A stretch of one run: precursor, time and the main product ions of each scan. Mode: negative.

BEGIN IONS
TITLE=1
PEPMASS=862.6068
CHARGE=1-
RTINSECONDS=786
213.014 999
73.959 465
760.586 454
547.671 415
776.383 377
818.979 368
298.878 365
64.944 332
END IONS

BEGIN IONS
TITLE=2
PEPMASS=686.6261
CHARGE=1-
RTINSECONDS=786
61.006 999
390.841 402
260.078 361
71.007 349
END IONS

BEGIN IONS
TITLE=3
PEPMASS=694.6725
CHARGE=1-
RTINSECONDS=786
61.008 999
61.005 766
229.065 591
433.097 583
154.007 545
120.846 543
354.738 539
252.001 528
END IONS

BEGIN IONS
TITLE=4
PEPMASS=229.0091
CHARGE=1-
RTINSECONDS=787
229.009 999
END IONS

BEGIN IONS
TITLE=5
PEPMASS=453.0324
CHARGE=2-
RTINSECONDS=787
453.035 999
213.013 466
143.010 256
61.011 156
392.978 91
239.011 88
73.207 71
252.370 65
58.820 64
237.309 63
END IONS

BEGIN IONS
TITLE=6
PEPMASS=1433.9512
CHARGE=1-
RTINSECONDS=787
279.233 999
265.217 425
152.995 355
415.226 117
681.433 115
488.878 102
211.869 88
335.137 83
333.375 82
759.085 82
210.838 80
END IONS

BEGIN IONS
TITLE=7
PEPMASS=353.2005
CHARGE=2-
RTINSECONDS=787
353.200 999
96.959 396
216.498 88
216.473 72
266.986 44
60.760 41
122.975 40
332.989 38
172.857 34
373.798 31
121.221 31
305.006 31
159.627 30
377.463 28
END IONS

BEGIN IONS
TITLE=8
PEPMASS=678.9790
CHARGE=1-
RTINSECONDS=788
166.992 999
678.978 263
314.986 238
61.011 79
557.440 39
111.075 33
79.892 33
79.074 32
END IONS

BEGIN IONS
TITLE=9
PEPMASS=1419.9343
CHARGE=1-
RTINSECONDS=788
279.232 999
152.995 542
253.217 406
277.214 178
487.383 149
389.208 138
660.662 135
189.937 131
487.288 121
113.021 107
121.897 106
END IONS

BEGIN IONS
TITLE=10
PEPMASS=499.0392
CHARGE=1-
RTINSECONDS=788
453.033 999
61.013 277
213.013 167
399.468 150
258.807 138
56.901 121
51.935 121
176.784 115
END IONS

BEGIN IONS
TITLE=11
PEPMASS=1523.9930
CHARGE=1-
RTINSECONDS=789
279.232 999
152.995 626
280.237 294
305.248 175
710.687 162
844.848 157
1033.278 149
134.133 141
107.253 134
END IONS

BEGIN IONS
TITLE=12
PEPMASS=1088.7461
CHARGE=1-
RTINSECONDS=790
197.129 999
155.082 789
256.204 634
708.848 429
143.118 422
893.618 366
131.988 363
1088.736 355
308.846 344
337.008 342
101.071 335
144.102 332
931.157 314
522.563 310
END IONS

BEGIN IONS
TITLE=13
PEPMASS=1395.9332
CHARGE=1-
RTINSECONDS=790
253.217 999
279.233 959
152.995 563
415.225 187
389.211 183
669.449 130
961.290 56
325.784 55
433.232 54
1367.029 54
275.907 44
END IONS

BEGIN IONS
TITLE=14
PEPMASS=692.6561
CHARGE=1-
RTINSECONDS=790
61.001 999
61.005 818
57.084 678
126.957 586
56.928 579
75.086 545
END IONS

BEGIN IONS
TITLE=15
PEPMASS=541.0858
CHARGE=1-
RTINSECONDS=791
497.095 999
213.014 825
195.023 92
257.002 80
61.013 79
496.252 42
END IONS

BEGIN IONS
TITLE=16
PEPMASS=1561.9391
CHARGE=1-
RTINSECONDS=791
279.233 999
152.995 196
303.234 118
1493.953 85
415.223 80
334.558 65
196.643 64
853.458 63
116.480 62
177.358 60
315.918 55
END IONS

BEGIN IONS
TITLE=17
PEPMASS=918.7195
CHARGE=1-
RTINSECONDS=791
302.236 999
255.232 858
708.501 575
367.364 458
708.370 298
87.974 295
259.788 285
187.032 283
693.284 278
116.902 257
END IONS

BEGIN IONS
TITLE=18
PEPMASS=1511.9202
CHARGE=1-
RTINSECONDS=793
279.233 999
253.218 334
152.995 228
302.235 157
1443.898 95
415.229 85
827.428 71
853.439 64
568.279 45
439.129 44
242.711 43
202.019 43
672.449 40
218.944 36
END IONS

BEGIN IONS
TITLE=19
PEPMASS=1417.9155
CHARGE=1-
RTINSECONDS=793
279.233 999
253.217 571
152.995 344
227.201 260
302.189 220
1417.897 165
827.414 134
709.393 107
415.222 102
1152.672 99
709.264 88
157.975 86
335.216 82
517.059 79
END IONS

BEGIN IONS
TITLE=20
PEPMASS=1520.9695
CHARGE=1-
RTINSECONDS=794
279.234 999
152.995 286
711.067 251
736.957 188
1096.498 182
269.253 171
144.058 166
280.237 149
792.778 147
411.649 146
202.963 145
155.193 139
212.575 138
END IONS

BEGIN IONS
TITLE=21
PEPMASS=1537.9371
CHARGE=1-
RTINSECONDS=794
279.233 999
152.995 200
415.226 131
1469.942 116
853.439 99
710.379 51
302.182 45
591.216 36
254.946 30
506.508 27
134.713 26
151.039 25
525.918 23
109.858 22
END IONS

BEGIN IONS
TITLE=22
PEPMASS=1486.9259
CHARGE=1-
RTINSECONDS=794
279.233 999
152.994 203
280.236 201
415.224 157
1022.670 55
870.414 49
554.624 44
END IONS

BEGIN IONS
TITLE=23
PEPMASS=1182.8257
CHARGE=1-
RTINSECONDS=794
302.238 999
197.129 539
155.082 505
706.317 464
287.343 378
END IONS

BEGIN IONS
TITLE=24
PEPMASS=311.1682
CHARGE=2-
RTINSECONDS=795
311.169 999
183.012 88
290.983 75
61.010 21
184.019 16
270.999 13
244.984 13
249.660 11
112.624 10
102.239 9
89.830 9
156.436 9
222.302 9
83.036 9
END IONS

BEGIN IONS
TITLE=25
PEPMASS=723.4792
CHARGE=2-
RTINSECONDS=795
279.233 999
152.995 101
280.237 75
415.225 57
END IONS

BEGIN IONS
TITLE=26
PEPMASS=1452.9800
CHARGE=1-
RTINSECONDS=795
280.236 999
279.233 954
152.995 573
281.240 462
416.230 149
417.234 133
415.227 122
282.242 117
302.190 93
155.000 88
153.999 87
697.473 66
698.475 48
434.243 46
END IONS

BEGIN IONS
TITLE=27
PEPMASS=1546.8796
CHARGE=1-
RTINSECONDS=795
279.233 999
623.150 751
304.891 629
302.240 496
342.907 274
710.944 241
360.919 226
369.176 149
483.008 144
END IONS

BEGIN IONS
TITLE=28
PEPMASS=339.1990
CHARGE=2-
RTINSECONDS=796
339.200 999
183.011 105
61.013 47
298.990 41
318.981 39
278.985 36
290.987 32
251.905 26
215.035 25
171.035 22
205.945 22
95.581 21
70.393 21
205.381 21
END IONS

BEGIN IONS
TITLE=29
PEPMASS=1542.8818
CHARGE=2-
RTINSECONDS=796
355.914 999
279.232 810
218.831 684
1288.268 473
218.851 467
147.781 455
168.989 453
355.715 441
135.222 423
294.558 412
148.270 394
131.876 357
END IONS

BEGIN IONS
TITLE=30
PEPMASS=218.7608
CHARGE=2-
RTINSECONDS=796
198.981 999
170.986 680
178.992 646
198.999 630
132.990 426
190.991 287
65.520 209
154.992 206
82.949 189
65.978 172
112.425 166
END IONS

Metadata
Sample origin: Mus musculus
MS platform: Thermo Q Exactive HF-X Orbitrap
Preparation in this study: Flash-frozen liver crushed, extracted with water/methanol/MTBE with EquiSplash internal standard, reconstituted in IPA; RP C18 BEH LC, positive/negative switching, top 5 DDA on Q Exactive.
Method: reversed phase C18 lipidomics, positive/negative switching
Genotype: p53 K316P mutant
Strain: C57BL/6J
Material: liver
Extract: water/methanol/MTBE liquid-liquid partition
Data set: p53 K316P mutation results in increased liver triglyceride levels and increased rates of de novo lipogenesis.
